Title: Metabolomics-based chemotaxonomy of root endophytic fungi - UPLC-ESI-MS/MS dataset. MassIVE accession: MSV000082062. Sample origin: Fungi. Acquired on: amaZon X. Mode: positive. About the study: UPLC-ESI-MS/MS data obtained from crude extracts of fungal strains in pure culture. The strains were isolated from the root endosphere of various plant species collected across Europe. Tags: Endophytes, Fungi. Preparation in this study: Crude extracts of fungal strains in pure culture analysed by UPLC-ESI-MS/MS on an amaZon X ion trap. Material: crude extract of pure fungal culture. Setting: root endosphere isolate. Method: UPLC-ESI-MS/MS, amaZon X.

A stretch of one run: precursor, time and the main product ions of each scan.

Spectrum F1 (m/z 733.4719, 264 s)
s (over 50%) at m/z 350.902.
m (15 to 50%) at m/z 304.912 / 314.912 / 332.887 / 351.890 / 524.948 / 687.021 / 697.016 / 715.005.
w (up to 15%) at m/z 258.935 / 276.969 / 286.943 / 305.917 / 315.944 / 488.987 / 506.915 / 522.934 / 668.999 / 688.016 / 697.977 / 716.023.

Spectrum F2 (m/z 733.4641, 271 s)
s (over 50%) at m/z 331.867 / 350.808 / 535.959 / 673.053 / 678.928 / 686.147 / 688.115.
m (15 to 50%) at m/z 314.864 / 326.803 / 332.834 / 348.928 / 373.990 / 485.936 / 517.865 / 538.897 / 655.552 / 655.960 / 666.897 / 687.115 / 696.991 / 698.959 / 715.022.

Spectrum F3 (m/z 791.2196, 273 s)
s (over 50%) at m/z 406.823.
m (15 to 50%) at m/z 407.812 / 772.898 / 774.011.
w (up to 15%) at m/z 371.888 / 404.992 / 407.017 / 408.090 / 420.804 / 611.868 / 707.178 / 710.991 / 715.116 / 743.085 / 753.886 / 771.991 / 789.303.

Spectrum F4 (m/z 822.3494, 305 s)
s (over 50%) at m/z 573.795 / 596.930 / 627.834 / 645.927 / 792.992 / 802.979.
m (15 to 50%) at m/z 389.842 / 403.723 / 419.746 / 419.922 / 420.798 / 626.873 / 628.839 / 629.908 / 746.986 / 750.986 / 758.013 / 774.977 / 786.151 / 786.957 / 803.861 / 805.920.

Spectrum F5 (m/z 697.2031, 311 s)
s (over 50%) at m/z 504.910 / 678.009 / 679.008.
m (15 to 50%) at m/z 330.923 / 503.885 / 505.889 / 507.962 / 520.922 / 521.901 / 522.936 / 660.998 / 662.032 / 680.052.
w (up to 15%) at m/z 346.853 / 348.920 / 486.880 / 492.971 / 494.986 / 502.902 / 506.938 / 523.927 / 676.980.

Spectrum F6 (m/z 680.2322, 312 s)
s (over 50%) at m/z 661.026 / 662.058 / 663.034.
m (15 to 50%) at m/z 486.950 / 487.924 / 488.957 / 489.944 / 490.889 / 502.905 / 503.891 / 504.932 / 505.923 / 664.001.
w (up to 15%) at m/z 315.879 / 330.868 / 506.945 / 520.896 / 633.965 / 642.966 / 643.966 / 645.017 / 645.932.

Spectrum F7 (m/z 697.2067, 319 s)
s (over 50%) at m/z 520.900 / 679.000.
m (15 to 50%) at m/z 246.959 / 288.053 / 290.834 / 348.866 / 464.869 / 474.897 / 486.821 / 488.866 / 493.866 / 504.885 / 521.960 / 522.877 / 523.740 / 536.772 / 547.991 / 576.897 / 661.865 / 669.870.
w (up to 15%) at m/z 332.743 / 669.272.

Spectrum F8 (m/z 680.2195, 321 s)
s (over 50%) at m/z 275.959 / 396.866 / 504.896 / 533.991.
m (15 to 50%) at m/z 372.927 / 429.957 / 500.084 / 621.052 / 642.897 / 661.038 / 664.024.
w (up to 15%) at m/z 486.824 / 502.824 / 511.923 / 662.049.

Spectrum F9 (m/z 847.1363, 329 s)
s (over 50%) at m/z 581.977 / 582.978.
m (15 to 50%) at m/z 584.035.
w (up to 15%) at m/z 266.897 / 291.891 / 292.803 / 294.334 / 449.925 / 458.804 / 489.866 / 538.986 / 602.749 / 603.185 / 603.516 / 604.449 / 605.509 / 606.153 / 607.670 / 608.846 / 609.453 / 672.830 / 673.497.

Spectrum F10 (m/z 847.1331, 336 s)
s (over 50%) at m/z 596.115 / 635.334 / 827.988.
m (15 to 50%) at m/z 491.084 / 534.865 / 536.022 / 563.926 / 579.117 / 580.803 / 607.686 / 608.517 / 619.741 / 655.804 / 673.804 / 682.867 / 708.178 / 725.021 / 788.155 / 810.118 / 815.011 / 825.629 / 829.201.

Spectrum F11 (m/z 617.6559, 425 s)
s (over 50%) at m/z 443.057.
m (15 to 50%) at m/z 264.139 / 310.051 / 338.022 / 339.094 / 425.115 / 426.042 / 444.120 / 512.157.
w (up to 15%) at m/z 175.035 / 198.867 / 208.991 / 216.874 / 217.037 / 294.116 / 311.138 / 379.136 / 494.116 / 513.207 / 599.174 / 599.339 / 600.406.

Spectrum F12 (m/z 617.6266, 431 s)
s (over 50%) at m/z 443.006 / 512.291.
m (15 to 50%) at m/z 264.053 / 309.991 / 311.834 / 425.021 / 563.152 / 599.118.
w (up to 15%) at m/z 280.898 / 337.829 / 338.037 / 339.145 / 389.031 / 397.176 / 494.081 / 529.049 / 545.053 / 585.115.
